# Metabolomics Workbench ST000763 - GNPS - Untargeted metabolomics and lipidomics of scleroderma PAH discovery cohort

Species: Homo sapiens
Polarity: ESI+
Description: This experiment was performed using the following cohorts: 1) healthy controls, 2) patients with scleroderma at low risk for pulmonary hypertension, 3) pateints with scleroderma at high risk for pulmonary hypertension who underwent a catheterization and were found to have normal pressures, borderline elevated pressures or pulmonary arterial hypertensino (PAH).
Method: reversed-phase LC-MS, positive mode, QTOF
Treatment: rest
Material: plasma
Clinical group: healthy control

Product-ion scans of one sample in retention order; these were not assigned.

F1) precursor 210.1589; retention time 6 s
ProductMz	Rel. Int.
210.1581	999
126.0688	619
168.1148	381
127.9537	156
109.0388	115
111.0572	87
85.0433	76
168.9777	72
100.1109	55
108.0792	29

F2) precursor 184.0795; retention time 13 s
ProductMz	Rel. Int.
82.9948	999
124.0187	704
101.1018	545
143.0490	509
101.0038	467
84.0789	367
142.0568	246
59.0603	198
101.9460	130
142.9700	93
143.0097	62
110.9982	54
100.1070	26

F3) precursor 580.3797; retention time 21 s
ProductMz	Rel. Int.
580.3768	999
563.2045	543
563.3208	271
563.2727	215
563.1736	196
100.1141	191
387.1541	183
299.1440	147
527.2968	147
545.1691	137
341.1171	133
297.1193	110
184.0751	101
563.1314	101
562.2650	95
545.2855	93
429.1753	88
428.1682	88
527.2050	85
155.0692	79
562.1972	76
545.1223	74
544.1933	74
303.0827	74
493.1730	71
217.1056	71
173.0836	70
323.1028	67

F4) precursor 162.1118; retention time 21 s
ProductMz	Rel. Int.
120.9629	999
102.0859	415
103.0360	138
60.0441	122
85.0274	113
132.0983	85
58.0649	36
88.1082	35
60.0804	29
59.0701	19

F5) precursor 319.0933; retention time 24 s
ProductMz	Rel. Int.
319.0945	999
138.9385	265
136.9404	145
220.9411	122
236.9149	76
218.9434	75
258.9585	14
94.9311	11
274.9079	11
160.8985	8
234.9249	5

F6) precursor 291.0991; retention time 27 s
ProductMz	Rel. Int.
291.0997	999
96.9276	119
231.0491	31
94.9293	18
208.0535	13
104.9908	9
146.9228	7

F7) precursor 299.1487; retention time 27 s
ProductMz	Rel. Int.
135.0804	999
165.0753	729
282.1443	661
136.0847	409
107.0860	350
129.0561	319
69.0360	306
186.9983	297
243.0638	268
239.1182	227
147.0657	223
271.1450	217
225.0992	195
240.1170	172
91.0560	167
130.9392	162
264.1302	162
83.0537	147
212.1288	137
183.0897	120
224.0904	116
119.0875	115
196.0995	109
87.0457	93
108.0884	92
100.1094	89
211.1309	73
217.0899	65

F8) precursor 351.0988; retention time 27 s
ProductMz	Rel. Int.
351.1002	999
268.9991	127
252.9103	62
268.1602	40
269.1269	36
270.1905	32
217.1377	29
114.8926	26
269.1393	24
186.9923	20
176.8754	19

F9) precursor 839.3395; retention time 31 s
ProductMz	Rel. Int.
453.1676	999
425.1369	389
839.3397	133

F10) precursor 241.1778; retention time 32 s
ProductMz	Rel. Int.
98.9758	999
181.0861	977
241.1772	865
180.9776	474
140.0006	406
223.0959	300
159.0318	166
223.1700	137
200.0619	105
158.9953	103
209.0589	101
199.1438	86
153.0572	76
128.0932	68
150.0269	54
181.1192	47
139.0374	46
127.0807	39
54.9929	39
200.0258	37
170.0847	34
200.0467	25
84.0775	24
71.0496	22
55.0208	19
79.0676	16
54.9875	13
181.9817	12

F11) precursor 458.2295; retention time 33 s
ProductMz	Rel. Int.
441.2006	999
119.0848	368
441.2415	165
145.1106	15

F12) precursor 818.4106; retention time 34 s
ProductMz	Rel. Int.
415.2112	999
432.2378	466
387.1793	291
818.4086	266
404.2060	150
119.0855	96
281.1372	55
135.0802	29
267.1229	23
397.1980	15
295.1152	15
105.0689	12
